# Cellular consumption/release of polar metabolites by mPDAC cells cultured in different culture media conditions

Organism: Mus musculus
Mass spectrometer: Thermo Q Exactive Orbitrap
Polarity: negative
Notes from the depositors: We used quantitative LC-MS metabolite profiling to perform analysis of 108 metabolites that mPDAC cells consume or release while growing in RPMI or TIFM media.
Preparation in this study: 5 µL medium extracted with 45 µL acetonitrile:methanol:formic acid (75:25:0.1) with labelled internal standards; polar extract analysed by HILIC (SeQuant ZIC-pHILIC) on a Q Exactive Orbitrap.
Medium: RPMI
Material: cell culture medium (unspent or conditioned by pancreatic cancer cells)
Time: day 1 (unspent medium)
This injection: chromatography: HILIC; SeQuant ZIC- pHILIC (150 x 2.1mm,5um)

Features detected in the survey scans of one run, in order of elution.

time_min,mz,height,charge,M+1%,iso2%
10.22,106.041,4.1e4,-,-,-
10.22,135.031,4.0e4,-,-,-
10.22,424.094,3.7e4,-,-,-
10.22,78.919,3.0e4,-,-,-
10.22,211.933,2.9e4,-,-,-
10.22,155.948,2.8e4,-,-,-
10.22,142.918,2.6e4,-,-,-
10.22,553.920,2.6e4,-,-,-
10.22,335.089,2.0e4,-,-,-
10.22,105.937,2.0e4,-,-,-
10.24,225.111,5.3e4,-,-,-
10.24,185.024,4.5e4,-,-,-
10.24,107.042,4.1e4,-,-,-
10.24,265.085,2.3e4,-,-,-
10.24,227.079,2.1e4,-,-,-
10.26,358.991,1.5e5,1,16,-
10.26,283.010,1.4e5,-,-,-
10.26,280.008,6.4e4,-,-,-
10.26,293.131,4.8e4,-,-,-
10.26,411.092,3.9e4,-,-,-
10.26,201.101,2.7e4,-,-,-
10.26,272.088,2.4e4,-,-,-
10.26,116.026,2.4e4,-,-,-
10.26,103.016,2.1e4,-,-,-
10.28,282.012,1.8e5,-,-,-
10.28,316.112,1.6e5,-,-,-
10.28,355.981,1.6e5,1,15,-
10.28,279.002,1.3e5,-,-,-
10.28,106.043,1.2e5,-,-,-
10.28,279.999,1.1e5,-,-,-
10.28,249.998,1.0e5,-,-,-
10.28,203.035,6.5e4,-,-,-
10.28,237.007,6.0e4,-,-,-
10.28,234.072,6.0e4,-,-,-
10.28,175.062,5.3e4,-,-,-
10.28,182.014,5.2e4,-,-,-
10.28,290.121,4.9e4,-,-,-
10.28,340.982,4.2e4,-,-,-
10.28,237.082,3.7e4,-,-,-
10.28,275.098,3.3e4,-,-,-
10.28,135.946,2.5e4,-,-,-
10.28,337.970,2.4e4,-,-,-
10.28,165.060,2.4e4,-,-,-
10.28,169.021,2.2e4,-,-,-
10.28,167.013,1.9e4,-,-,-
10.30,306.079,1.6e5,-,-,-
10.30,208.085,7.6e4,-,-,-
10.30,200.025,6.1e4,-,-,-
10.30,144.068,5.6e4,-,-,-
10.30,334.101,5.5e4,-,-,-
10.30,256.097,4.7e4,-,-,-
10.30,147.039,3.6e4,-,-,-
10.30,288.998,3.5e4,-,-,-
10.30,157.052,3.3e4,-,-,-
10.30,166.011,2.6e4,-,-,-
10.30,268.097,2.1e4,-,-,-
10.30,205.073,2.0e4,-,-,-
10.32,150.024,2.0e5,-,-,-
10.32,290.139,7.0e4,-,-,-
10.32,166.959,4.1e4,-,-,-
10.32,125.901,4.0e4,-,-,-
10.32,94.990,3.9e4,-,-,-
10.32,237.952,3.1e4,-,-,-
10.32,179.036,2.6e4,-,-,-
10.34,219.067,1.6e5,-,-,-
10.34,146.040,9.1e4,-,-,-
10.34,188.964,7.3e4,-,-,-
10.34,124.041,4.8e4,-,-,-
10.34,291.050,4.4e4,-,-,-
10.34,350.361,3.9e4,-,-,-
10.34,159.615,2.5e4,-,-,-
10.34,271.397,2.1e4,-,-,-
10.34,129.028,2.1e4,-,-,-
10.34,215.058,2.1e4,-,-,-
10.34,96.132,1.9e4,-,-,-
10.36,403.008,1.9e5,-,-,-
10.36,326.030,1.9e5,1,21,-
10.36,146.042,1.3e5,-,-,-
10.36,327.027,1.0e5,-,-,-
10.36,266.942,8.5e4,-,-,-
10.36,424.054,6.9e4,-,-,-
10.36,114.057,6.6e4,-,-,-
10.36,335.057,5.3e4,-,-,-
10.36,238.129,4.8e4,-,-,-
10.36,250.079,4.6e4,-,-,-
10.36,381.102,4.5e4,-,-,-
10.36,354.083,4.1e4,-,-,-
10.36,78.036,4.1e4,-,-,-
10.36,159.613,3.6e4,-,-,-
10.36,124.002,3.1e4,-,-,-
10.36,422.080,2.9e4,-,-,-
10.36,278.089,2.8e4,-,-,-
10.36,168.752,2.8e4,-,-,-
10.36,221.007,2.7e4,-,-,-
10.36,98.800,2.6e4,-,-,-
10.36,119.313,2.5e4,-,-,-
10.36,199.955,2.5e4,-,-,-
10.36,506.352,2.5e4,-,-,-
10.36,188.470,2.5e4,-,-,-
10.36,203.058,2.3e4,-,-,-
10.36,102.876,2.0e4,-,-,-
10.36,94.328,1.9e4,-,-,-
10.38,151.056,1.7e5,-,-,-
10.38,263.057,1.0e5,-,-,-
10.38,151.054,1.0e5,-,-,-
10.38,470.177,9.6e4,-,-,-
10.38,151.076,8.2e4,-,-,-
10.38,151.041,7.8e4,-,-,-
10.38,324.027,7.1e4,-,-,-
10.38,397.991,5.9e4,-,-,-
10.38,78.960,5.6e4,-,-,-
10.38,369.081,5.3e4,-,-,-
10.38,553.870,5.2e4,-,-,-
10.38,865.162,4.9e4,-,-,-
10.38,131.055,4.0e4,-,-,-
10.38,159.497,3.8e4,-,-,-
10.38,74.218,3.4e4,-,-,-
10.38,81.046,3.3e4,-,-,-
10.38,237.871,3.0e4,-,-,-
10.38,216.295,2.9e4,-,-,-
10.38,500.058,2.9e4,-,-,-
10.38,98.821,2.7e4,-,-,-
10.38,256.744,2.7e4,-,-,-
10.38,99.418,2.6e4,-,-,-
10.38,264.921,2.6e4,-,-,-
10.38,360.116,2.4e4,-,-,-
10.38,150.204,2.4e4,-,-,-
10.38,85.205,2.4e4,-,-,-
10.38,94.773,2.3e4,-,-,-
10.38,109.794,2.2e4,-,-,-
10.38,667.663,2.1e4,-,-,-
10.38,165.602,2.1e4,-,-,-
10.38,261.046,2.0e4,-,-,-
10.40,317.098,2.0e5,-,-,-
10.40,326.112,9.8e4,-,-,-
10.40,205.037,7.9e4,-,-,-
10.40,226.095,7.8e4,-,-,-
10.40,638.217,6.8e4,-,-,-
10.40,267.013,6.3e4,-,-,-
10.40,147.044,5.9e4,-,-,-
10.40,250.990,4.6e4,-,-,-
10.40,423.933,4.2e4,-,-,-
10.40,469.737,3.7e4,-,-,-
10.40,301.065,3.6e4,-,-,-
10.40,411.492,2.9e4,-,-,-
10.40,271.321,2.7e4,-,-,-
10.40,87.592,2.5e4,-,-,-
10.40,171.067,2.3e4,-,-,-
10.40,121.884,2.2e4,-,-,-
10.40,85.190,2.1e4,-,-,-
10.40,436.946,2.1e4,-,-,-
10.40,113.226,2.1e4,-,-,-
10.40,97.989,1.9e4,-,-,-
10.40,90.446,1.9e4,-,-,-
10.42,347.099,1.7e5,-,-,-
10.42,102.057,1.1e5,-,-,-
10.42,159.555,7.9e4,-,-,-
10.42,239.142,7.5e4,-,-,-
10.42,516.134,5.1e4,-,-,-
10.42,75.029,4.6e4,-,-,-
10.42,404.008,4.4e4,-,-,-
10.42,494.152,3.8e4,-,-,-
10.42,293.101,3.4e4,-,-,-
10.42,149.316,3.2e4,-,-,-
10.42,205.875,3.1e4,-,-,-
10.42,143.109,3.1e4,-,-,-
10.42,98.823,3.1e4,-,-,-
10.42,162.539,2.9e4,-,-,-
10.42,88.799,2.8e4,-,-,-
10.42,192.244,2.7e4,-,-,-
10.42,384.520,2.7e4,-,-,-
10.42,156.344,2.6e4,-,-,-
10.42,138.041,2.5e4,-,-,-
10.42,185.966,2.5e4,-,-,-
10.42,98.939,2.4e4,-,-,-
10.42,105.020,2.4e4,-,-,-
10.42,211.733,2.4e4,-,-,-
10.42,157.124,2.2e4,-,-,-
10.42,104.413,2.2e4,-,-,-
10.42,98.815,2.0e4,-,-,-
10.42,81.553,2.0e4,-,-,-
10.42,119.946,1.9e4,-,-,-
10.42,74.214,1.8e4,-,-,-
10.44,131.047,1.9e5,-,-,-
10.44,320.100,1.8e5,-,-,-
10.44,106.070,1.7e5,-,-,-
10.44,298.118,1.2e5,-,-,-
10.44,149.057,1.0e5,-,-,-
10.44,342.082,8.5e4,-,-,-
10.44,499.169,7.4e4,-,-,-
10.44,115.004,6.9e4,-,-,-
10.44,186.042,4.9e4,-,-,-
10.44,662.406,4.6e4,-,-,-
10.44,324.114,3.4e4,-,-,-
10.44,292.202,3.0e4,-,-,-
10.44,360.120,2.8e4,-,-,-
10.44,504.182,2.8e4,-,-,-
10.44,411.496,2.7e4,-,-,-
10.44,312.354,2.6e4,-,-,-
10.44,541.273,2.5e4,-,-,-
